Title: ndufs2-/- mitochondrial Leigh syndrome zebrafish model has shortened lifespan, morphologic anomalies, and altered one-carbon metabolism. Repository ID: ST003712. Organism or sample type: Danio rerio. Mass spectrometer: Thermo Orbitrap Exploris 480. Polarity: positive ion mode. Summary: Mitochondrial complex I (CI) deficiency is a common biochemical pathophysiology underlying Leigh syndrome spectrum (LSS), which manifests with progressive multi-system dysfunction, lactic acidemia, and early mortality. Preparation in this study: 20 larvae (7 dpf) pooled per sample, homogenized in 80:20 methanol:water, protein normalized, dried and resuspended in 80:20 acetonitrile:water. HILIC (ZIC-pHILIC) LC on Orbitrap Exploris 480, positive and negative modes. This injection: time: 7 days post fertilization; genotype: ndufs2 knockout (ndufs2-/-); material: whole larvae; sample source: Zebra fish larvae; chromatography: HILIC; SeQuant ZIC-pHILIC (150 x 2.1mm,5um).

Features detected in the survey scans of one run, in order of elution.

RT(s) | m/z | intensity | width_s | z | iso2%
137 | 199.181 | 7.5e5 | 271 | - | -
137 | 304.212 | 7.4e5 | 73 | - | -
137 | 802.480 | 2.1e5 | 66 | - | -
137 | 136.022 | 2.0e5 | 27 | - | -
137 | 806.594 | 1.9e5 | 16 | - | -
137 | 778.566 | 1.1e5 | 14 | - | -
139 | 760.562 | 4.9e5 | 21 | - | -
139 | 814.537 | 3.7e5 | 61 | 1 | -
139 | 814.598 | 2.3e5 | 112 | 1 | -
139 | 152.082 | 1.5e5 | 140 | - | -
139 | 822.543 | 1.4e5 | 44 | - | -
139 | 464.314 | 1.2e5 | 10 | - | -
140 | 165.114 | 6.5e5 | 71 | - | -
140 | 148.097 | 5.6e5 | 50 | - | -
140 | 235.119 | 1.2e5 | 20 | - | -
140 | 101.071 | 1.1e5 | 20 | - | -
140 | 438.380 | 9.4e4 | 13 | - | -
142 | 844.527 | 8.2e5 | 143 | - | -
142 | 786.566 | 3.2e5 | 26 | - | -
142 | 847.674 | 1.6e5 | 41 | - | -
142 | 700.529 | 1.5e5 | 16 | - | -
142 | 864.576 | 1.2e5 | 14 | - | -
142 | 84.510 | 1.1e5 | 16 | - | -
142 | 159.077 | 1.1e5 | 30 | - | -
142 | 812.558 | 1.1e5 | 11 | - | -
142 | 690.508 | 9.9e4 | 23 | - | -
143 | 830.511 | 3.4e5 | 122 | 1 | -
143 | 806.548 | 2.7e5 | 34 | - | -
143 | 786.506 | 2.1e5 | 73 | - | -
143 | 896.772 | 1.9e5 | 92 | 1 | -
143 | 774.544 | 1.5e5 | 64 | - | -
143 | 706.585 | 1.3e5 | 19 | - | -
143 | 305.216 | 1.3e5 | 67 | - | -
143 | 82.953 | 1.1e5 | 19 | - | -
143 | 720.545 | 9.6e4 | 33 | - | -
143 | 813.548 | 9.2e4 | 11 | - | -
144 | 785.590 | 1.6e6 | 104 | - | -
144 | 768.556 | 1.5e6 | 99 | - | -
144 | 84.622 | 1.5e6 | 17 | - | -
144 | 89.619 | 1.2e6 | 16 | - | -
